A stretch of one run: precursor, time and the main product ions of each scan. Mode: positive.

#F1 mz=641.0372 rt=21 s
> 70 % at m/z 587.0531	605.0566	641.0438.
30–70 % at m/z 411.0341	551.0660.
10–30 % at m/z 606.0618	338.0587	308.9280.
≤ 10 % at m/z 587.0220	409.7467	580.7467.

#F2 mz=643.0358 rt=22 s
> 70 % at m/z 553.0607	474.5576.
30–70 % at m/z 607.0739	609.0938	555.0573	554.0580	448.0511	500.0654	446.0588	179.0404	393.0520	608.0561	607.0509	582.9329.
10–30 % at m/z 606.0541	554.5540	554.1024	447.0452	447.0848	391.0564	342.0446	338.0517.

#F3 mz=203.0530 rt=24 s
> 70 % at m/z 203.0531.
30–70 % at m/z 120.9664.
≤ 10 % at m/z 185.0812	96.9278	143.0325	104.9935.

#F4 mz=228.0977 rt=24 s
> 70 % at m/z 104.9928	186.9969.
10–30 % at m/z 112.0591	112.0496	169.9859.

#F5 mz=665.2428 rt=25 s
> 70 % at m/z 371.0652	567.0226.
30–70 % at m/z 469.0411	482.9318	566.7551	468.7839	507.0183.
10–30 % at m/z 294.8745	567.0532	466.9520	484.9216	566.9794	398.9267	320.9172	387.0550	302.9579	387.0936	466.7827	292.8820	582.9151	566.9293	220.9418.

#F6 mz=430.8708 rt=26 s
> 70 % at m/z 136.9414	234.9182.
30–70 % at m/z 332.8954.
≤ 10 % at m/z 430.8721.

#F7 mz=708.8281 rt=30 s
> 70 % at m/z 610.8467	512.8729.
30–70 % at m/z 708.8246	316.9201	332.8939	234.9180	414.8953.
10–30 % at m/z 528.8453	136.9399	218.9437.
≤ 10 % at m/z 610.9135	430.8649	176.8732	178.8772	626.8047	550.8898.

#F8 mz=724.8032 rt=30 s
> 70 % at m/z 332.8957	626.8174.
30–70 % at m/z 528.8432	234.9164	430.8740.
10–30 % at m/z 626.8800	356.8579	136.9415.
≤ 10 % at m/z 176.8784	664.8251	528.7632	430.7961	722.5099	626.7454	542.8754	528.8716	528.8947	446.9092	430.8544	136.9567	528.9174.

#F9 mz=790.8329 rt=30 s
> 70 % at m/z 610.8466.
30–70 % at m/z 316.9173	605.5428	790.8445	512.8697	692.8454	496.9056.
10–30 % at m/z 332.8988	414.9037	594.8942	414.8927	234.9184	608.8557	218.9480	468.9275	730.8042	398.9159.
≤ 10 % at m/z 692.7437	692.8810	656.8582	648.9153	594.7940.

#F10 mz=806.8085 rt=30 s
> 70 % at m/z 610.8577	626.8185.
30–70 % at m/z 708.8196	528.8521	806.8177	332.8962	512.8715	610.7541	176.8729.
10–30 % at m/z 438.8534	414.8945	234.9170	430.8636	316.9154	746.7875.
≤ 10 % at m/z 136.9373	648.7616	610.8232	604.7935	234.9331	223.0276	414.7307.

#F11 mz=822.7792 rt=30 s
> 70 % at m/z 822.7905.
30–70 % at m/z 528.8504	724.8569	528.8314	332.8932	626.7445.
10–30 % at m/z 430.8638	724.8968	626.8902	136.9393	528.7697	762.6897	626.8390	208.9693.
≤ 10 % at m/z 218.9375	724.7867	566.8041	552.9494	526.9192.

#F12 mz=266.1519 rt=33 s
> 70 % at m/z 266.1533.
30–70 % at m/z 135.0820.
10–30 % at m/z 249.1509.
≤ 10 % at m/z 249.1167	231.1344	213.1249	224.1399	70.0417.

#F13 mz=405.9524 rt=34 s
> 70 % at m/z 376.2597.
30–70 % at m/z 302.1865	292.2026	405.9566	275.1754	209.1309.
10–30 % at m/z 293.1844	218.1281	346.0215.
≤ 10 % at m/z 274.1919	219.1111	208.1434	358.2461	376.2905	191.1206	125.0720	343.2218	361.9605	302.0449	210.1211	375.0874.

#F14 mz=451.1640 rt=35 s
> 70 % at m/z 433.1539	390.9788	331.1305	395.0996.
30–70 % at m/z 377.0926	275.0768	117.0117.
10–30 % at m/z 433.1736	387.1919.
≤ 10 % at m/z 175.0134.

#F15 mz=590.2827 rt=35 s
> 70 % at m/z 530.0655.
30–70 % at m/z 443.9270	443.1245.
10–30 % at m/z 421.1659	184.0742	346.0226	398.2448.
≤ 10 % at m/z 572.2731	511.9398	104.1113.

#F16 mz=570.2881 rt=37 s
> 70 % at m/z 195.0367.
30–70 % at m/z 570.2890.
10–30 % at m/z 116.9687.

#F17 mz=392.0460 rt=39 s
> 70 % at m/z 376.2580.
10–30 % at m/z 332.0455	302.1898.
≤ 10 % at m/z 332.0638.

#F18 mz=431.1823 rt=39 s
> 70 % at m/z 431.1831	237.0833.
30–70 % at m/z 195.0356.
10–30 % at m/z 116.9677	134.9769	378.2623.
≤ 10 % at m/z 413.3029	371.0096	277.1848	389.9735	133.0633	295.1839.

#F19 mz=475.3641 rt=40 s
> 70 % at m/z 475.3625.
30–70 % at m/z 376.2590.
10–30 % at m/z 415.2113.
≤ 10 % at m/z 100.1135	59.0657	377.2579	457.3285	302.1917	60.0854	439.3170	60.0677	414.2119	302.1797.

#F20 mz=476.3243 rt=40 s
> 70 % at m/z 377.2623.
30–70 % at m/z 299.2010	376.2643	253.1977.
10–30 % at m/z 302.1879	195.0495	101.0734	398.2007	476.3233	377.2880	299.2231	458.2620	416.2009	417.2131	100.1247	59.0672.
≤ 10 % at m/z 101.1078	415.2087	376.2485	299.2146	116.9713	101.1131.

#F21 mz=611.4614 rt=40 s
> 70 % at m/z 219.1745.
30–70 % at m/z 376.2585.
10–30 % at m/z 236.2131	195.0361	417.2203	291.2539	417.1563	417.1987	196.0409	235.0741.
≤ 10 % at m/z 184.0707	551.1379	116.9736.

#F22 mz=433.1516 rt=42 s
> 70 % at m/z 433.1527.
30–70 % at m/z 416.2155.
10–30 % at m/z 119.0867.
≤ 10 % at m/z 135.0808	238.9959	244.9986	120.0889	147.0660	195.0374	377.0902	147.1187	377.1025	332.1340	414.9536	136.0848	279.1240	388.1922	282.1490	415.2202	215.1664	321.0274	57.0724.

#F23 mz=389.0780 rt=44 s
> 70 % at m/z 195.0364.
30–70 % at m/z 116.9687.
10–30 % at m/z 371.0550.
≤ 10 % at m/z 134.9795.

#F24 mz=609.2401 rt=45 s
> 70 % at m/z 195.0361.
30–70 % at m/z 609.2360.
10–30 % at m/z 415.2194	414.2164.
≤ 10 % at m/z 592.2304	116.9686	415.2849	549.0455	549.0719	591.1890.

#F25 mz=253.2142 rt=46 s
> 70 % at m/z 195.0365	116.9687.
30–70 % at m/z 59.0643.
≤ 10 % at m/z 134.9788	152.9898.

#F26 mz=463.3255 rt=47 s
> 70 % at m/z 407.1100.
30–70 % at m/z 195.0363	269.1456	376.2607	463.3199	351.0430.
10–30 % at m/z 384.9632	410.3095	59.0629	445.3319	428.3304	209.1033	381.1740	351.0584	446.3405	445.1076	445.1701	445.0005	430.0854	403.2102	59.0682	342.0253.

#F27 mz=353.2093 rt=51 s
> 70 % at m/z 353.2095.
10–30 % at m/z 293.0058	300.2446	318.2562.
≤ 10 % at m/z 232.9833	173.1330	148.8885	146.8724	212.1647	116.9644	195.0376	169.1032	84.0846	160.1227	127.0861	119.0915.

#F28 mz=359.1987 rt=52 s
> 70 % at m/z 359.1972.
10–30 % at m/z 257.9677	341.1774	341.1968	342.0958.
≤ 10 % at m/z 256.9726	98.9790	145.1159	201.0864	298.9596	169.1004.

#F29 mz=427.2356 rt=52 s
> 70 % at m/z 427.2320.
30–70 % at m/z 232.9938	59.0626.
≤ 10 % at m/z 59.0862.

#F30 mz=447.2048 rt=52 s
> 70 % at m/z 447.2053.
10–30 % at m/z 353.1893	165.0314.
≤ 10 % at m/z 391.1405	346.0281	195.0390	429.0027	429.0204	253.0846	297.1422	253.1223	405.9508	387.1928	241.0608	369.0058	297.1205	386.9944	365.1343	387.1289	331.1251	128.0604	59.0649.

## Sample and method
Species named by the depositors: Homo sapiens/Rattus norvegicus
Study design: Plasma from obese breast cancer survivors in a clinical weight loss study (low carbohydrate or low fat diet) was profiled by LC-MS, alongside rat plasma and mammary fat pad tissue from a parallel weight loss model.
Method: QTOF positive mode
Project: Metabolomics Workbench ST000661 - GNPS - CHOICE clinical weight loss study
